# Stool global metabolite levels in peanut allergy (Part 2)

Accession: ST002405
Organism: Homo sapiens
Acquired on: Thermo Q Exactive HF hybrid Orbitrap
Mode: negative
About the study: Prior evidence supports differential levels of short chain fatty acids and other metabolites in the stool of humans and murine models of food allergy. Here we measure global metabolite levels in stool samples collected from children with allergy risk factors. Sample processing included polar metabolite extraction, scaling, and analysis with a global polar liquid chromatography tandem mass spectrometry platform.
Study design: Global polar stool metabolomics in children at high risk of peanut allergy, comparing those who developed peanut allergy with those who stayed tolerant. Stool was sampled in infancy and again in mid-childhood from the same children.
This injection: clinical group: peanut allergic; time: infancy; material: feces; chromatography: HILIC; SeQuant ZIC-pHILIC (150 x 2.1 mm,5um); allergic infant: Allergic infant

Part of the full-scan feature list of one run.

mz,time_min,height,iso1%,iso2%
134.960,23.71,1.2e5,-,-
144.074,23.71,4.9e4,-,-
89.039,23.78,5.5e4,-,-
101.023,23.82,5.1e4,-,-
89.039,23.84,9.1e4,-,-
89.008,23.84,6.1e4,-,-
117.019,23.86,6.3e4,-,-
129.055,23.86,4.5e4,-,-
89.008,23.91,9.1e4,-,-
74.990,23.97,7.0e4,-,-
159.066,23.97,4.8e4,-,-
144.074,23.99,4.9e4,-,-
90.027,24.01,1.9e5,-,-
89.009,24.01,7.5e4,-,-
93.018,24.06,4.3e4,-,-
122.967,24.10,1.3e5,-,-
89.038,24.14,7.2e4,-,-
89.008,24.17,7.2e4,-,-
89.039,24.21,9.0e4,-,-
74.993,24.23,2.6e5,-,-
89.009,24.23,6.7e4,-,-
121.029,24.28,1.9e5,-,-
89.008,24.36,9.3e4,-,-
89.038,24.43,9.0e4,-,-
117.018,24.43,6.3e4,-,-
89.008,24.52,9.4e4,-,-
166.054,24.54,8.4e4,-,-
89.039,24.56,9.1e4,-,-
131.071,24.65,4.8e4,-,-
156.943,24.67,2.6e5,-,-
89.038,24.71,9.2e4,-,-
117.019,24.78,5.2e4,-,-
164.071,24.78,4.7e4,-,-
151.039,24.80,4.9e4,-,-
144.074,24.87,5.0e4,-,-
89.008,24.89,8.8e4,-,-
280.898,24.89,4.5e4,-,-
94.963,24.89,4.3e4,-,-
129.055,24.91,4.9e4,-,-
288.887,24.95,5.5e4,-,-
328.879,24.97,6.2e4,-,-
93.018,24.97,4.4e4,-,-
92.021,25.04,7.2e4,-,-
91.039,25.06,7.2e4,-,-
89.038,25.10,9.8e4,-,-
87.008,25.10,8.7e4,-,-
136.076,25.13,6.9e4,-,-
131.071,25.13,4.4e4,-,-
89.008,25.15,9.8e4,-,-
101.023,25.15,5.6e4,-,-
95.979,25.17,6.2e4,-,-
80.011,25.19,8.4e4,-,-
117.018,25.19,6.4e4,-,-
89.039,25.23,9.7e4,-,-
91.039,25.23,5.7e4,-,-
100.966,25.30,4.6e4,-,-
161.045,25.32,4.3e4,-,-
250.920,25.34,4.4e4,-,-
129.055,25.34,4.3e4,-,-
89.038,25.36,7.2e4,-,-
394.851,25.36,5.3e4,-,-
89.008,25.38,9.9e4,-,-
101.023,25.38,6.2e4,-,-
311.891,25.40,5.0e4,-,-
151.039,25.42,4.7e4,-,-
129.055,25.45,5.6e4,-,-
344.877,25.47,7.1e4,-,-
117.018,25.49,6.2e4,-,-
87.008,25.51,8.1e4,-,-
89.008,25.55,9.9e4,-,-
159.066,25.57,6.1e4,-,-
151.039,25.57,4.3e4,-,-
89.038,25.60,1.0e5,-,-
80.011,25.62,1.4e5,-,-
101.023,25.64,5.3e4,-,-
117.018,25.66,6.0e4,-,-
101.023,25.71,5.4e4,-,-
89.008,25.75,1.0e5,-,-
136.076,25.77,7.7e4,-,-
80.011,25.86,1.4e5,-,-
89.008,25.88,1.0e5,-,-
89.039,25.88,9.7e4,-,-
101.003,25.88,5.1e4,-,-
131.071,25.88,5.0e4,-,-
151.039,25.88,4.4e4,-,-
92.021,25.90,6.9e4,-,-
303.902,25.95,5.0e4,-,-
140.977,26.03,5.9e4,-,-
101.023,26.03,5.1e4,-,-
291.895,26.05,8.8e4,-,-
89.008,26.12,1.0e5,-,-
117.018,26.14,6.3e4,-,-
131.071,26.14,4.4e4,-,-
91.039,26.16,7.3e4,-,-
101.003,26.18,6.7e4,-,-
100.967,26.20,5.8e4,-,-
397.859,26.22,6.0e4,-,-
206.949,26.22,5.2e4,-,-
89.038,26.24,1.0e5,-,-
91.039,26.24,6.0e4,-,-
